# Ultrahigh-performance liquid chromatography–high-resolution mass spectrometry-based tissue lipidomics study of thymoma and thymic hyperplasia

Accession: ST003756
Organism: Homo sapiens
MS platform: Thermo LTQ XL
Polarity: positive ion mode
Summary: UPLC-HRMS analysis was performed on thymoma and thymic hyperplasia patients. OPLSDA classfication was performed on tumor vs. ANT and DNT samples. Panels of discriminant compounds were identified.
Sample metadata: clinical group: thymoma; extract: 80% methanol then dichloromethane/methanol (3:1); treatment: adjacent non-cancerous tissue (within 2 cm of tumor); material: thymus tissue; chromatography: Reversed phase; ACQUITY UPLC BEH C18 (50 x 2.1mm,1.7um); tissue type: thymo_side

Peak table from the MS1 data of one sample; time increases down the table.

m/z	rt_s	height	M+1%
115.122	246	4.5e4	-
547.517	246	1.5e4	28
848.576	248	6.1e3	-
492.440	249	7.0e4	18
863.250	249	7.1e3	-
469.363	249	3.6e3	-
893.756	249	2.9e3	-
447.382	251	1.8e4	-
556.545	251	2.9e3	-
833.234	252	4.9e3	-
816.572	253	1.1e4	45
504.439	255	3.3e4	23
532.470	255	3.3e3	-
818.589	256	6.3e4	36
196.810	256	6.1e3	-
848.909	256	3.9e3	-
453.332	256	3.6e3	-
818.888	258	7.7e3	-
492.402	258	4.9e3	-
890.569	258	4.6e3	64
102.130	258	3.4e3	-
798.546	258	3.4e3	-
198.705	258	3.3e3	-
364.341	258	3.0e3	-
802.594	259	5.9e4	39
804.550	259	3.4e3	-
797.877	259	3.0e3	-
833.566	261	6.3e3	87
196.812	262	7.3e3	-
818.554	262	7.0e3	-
784.580	262	3.6e3	-
819.226	263	5.7e3	-
916.585	263	3.5e3	-
814.556	263	3.1e3	62
783.201	264	7.4e3	-
198.701	264	5.7e3	-
528.532	264	5.1e3	-
612.534	264	4.3e3	-
794.799	264	4.1e3	-
798.213	264	3.5e3	-
128.127	265	8.2e3	-
366.372	265	5.5e3	-
833.244	265	3.9e3	-
198.706	265	3.1e3	-
513.522	266	1.6e4	-
196.816	266	9.0e3	-
803.882	266	4.6e3	104
158.117	266	4.5e3	-
783.207	266	4.5e3	101
705.721	266	3.9e3	-
128.378	266	3.6e3	-
513.615	266	3.5e3	-
512.473	267	1.8e4	34
340.356	267	1.7e4	20
512.537	267	1.6e4	37
679.705	267	7.8e3	51
802.577	267	6.3e3	-
512.577	267	5.5e3	40
198.699	267	4.7e3	-
411.429	267	4.6e3	-
388.253	267	3.4e3	-
512.287	267	3.1e3	139
512.322	267	2.8e3	-
512.613	268	4.1e3	-
783.870	268	4.0e3	-
198.695	268	3.5e3	-
776.540	268	3.4e3	-
824.574	268	2.8e3	-
196.813	269	7.4e3	-
832.236	269	4.0e3	-
385.414	269	3.9e3	-
842.587	269	3.4e3	49
768.527	271	9.0e3	95
789.205	271	3.7e3	-
789.874	271	2.9e3	-
538.517	272	6.5e4	22
754.520	272	7.7e3	-
827.597	272	3.0e3	-
742.535	272	3.0e3	-
754.855	273	5.0e3	-
462.145	274	2.5e4	15
774.865	274	3.8e3	76
802.594	275	5.2e4	37
116.143	275	3.9e4	-
789.540	275	2.9e3	-
753.851	276	9.9e3	114
429.404	277	6.8e4	16
739.844	277	9.3e3	-
273.493	277	4.6e3	-
717.552	277	3.1e3	-
368.424	277	2.9e3	-
102.125	279	4.1e3	-
180.101	279	3.1e3	-
758.529	280	7.4e3	54
686.553	280	3.5e3	-
437.344	281	2.1e4	-
457.434	281	2.9e3	-
739.176	282	1.5e4	132
740.180	282	5.1e3	-
131.117	282	3.6e3	-
146.117	282	2.8e3	-
113.107	283	5.3e4	-
496.507	283	1.2e4	18
724.501	284	1.7e4	114
1099.747	284	2.9e3	86
385.345	285	1.0e4	25
528.496	285	6.3e3	52
698.495	286	4.5e3	-
916.584	286	3.6e3	46
726.528	288	6.1e3	48
1077.736	288	4.8e3	117
521.379	288	4.3e3	-
804.609	289	3.9e3	58
826.592	289	3.7e3	-
116.143	291	3.6e4	-
840.653	291	3.6e3	-
825.644	291	3.3e3	50
774.561	292	1.5e4	44
1055.723	292	9.5e3	126
709.826	293	2.2e4	112
695.150	293	1.9e4	130
670.559	293	7.9e3	38
710.828	293	6.2e3	-
196.809	293	5.6e3	-
464.371	293	5.6e3	-
628.584	293	4.8e3	38
780.595	295	3.0e3	-
113.070	297	6.4e3	-
642.528	297	5.2e3	-
1035.212	297	3.9e3	-
388.340	297	3.1e3	-
696.574	298	6.2e3	50
116.143	299	3.9e4	-
562.564	299	3.3e3	-
680.475	300	1.7e4	102
1033.708	300	1.5e4	108
547.517	300	1.1e4	27
652.633	300	7.6e3	34
668.543	300	3.7e3	48
151.096	301	1.1e4	-
1013.199	301	7.2e3	-
196.814	301	5.5e3	-
681.478	301	4.6e3	-
686.180	301	3.1e3	-
1011.695	302	2.5e4	104
758.530	302	5.4e3	-
614.595	302	3.1e3	-
680.580	303	4.5e3	50
584.560	304	7.4e4	21
666.133	304	1.0e4	-
658.622	304	5.6e3	-
652.548	306	7.6e3	41
526.517	307	2.6e4	30
701.558	308	7.7e4	28
666.468	308	5.5e3	-
776.577	309	2.3e4	42
665.799	309	8.2e3	28
125.070	309	6.7e3	-
651.459	310	5.2e3	-
416.372	310	5.1e3	-
822.642	310	5.0e3	-
989.683	311	3.8e4	126
678.564	311	7.9e3	40
794.611	311	4.7e3	-
194.117	313	5.9e3	-
848.658	313	5.8e3	43
651.124	313	5.0e3	-
823.645	313	3.9e3	-
967.671	315	4.8e4	117
845.671	316	3.6e3	49
1004.199	316	2.9e3	-
878.669	317	3.4e3	-
820.603	319	6.2e3	62
726.529	320	4.9e4	34
157.133	320	3.8e3	-
118.122	320	3.7e3	-
969.675	320	3.6e3	-
945.658	321	6.1e4	105
698.497	321	2.4e4	37
470.418	321	6.1e3	-
1153.716	325	8.8e3	50
829.676	325	6.5e3	-
198.702	325	4.4e3	-
628.585	325	3.1e3	-
730.536	326	3.1e4	32
488.392	326	6.8e3	-
196.814	327	7.3e3	-
826.592	327	7.2e3	51
774.562	327	6.7e3	38
510.485	327	5.5e3	-
198.697	327	4.6e3	-
650.533	327	4.1e3	-
797.631	327	3.2e3	-
821.788	327	3.0e3	-
802.594	328	6.9e4	35
678.564	328	5.4e3	-
830.680	328	3.6e3	-
794.796	328	3.3e3	-
218.060	328	3.0e3	-
265.008	329	1.3e4	-
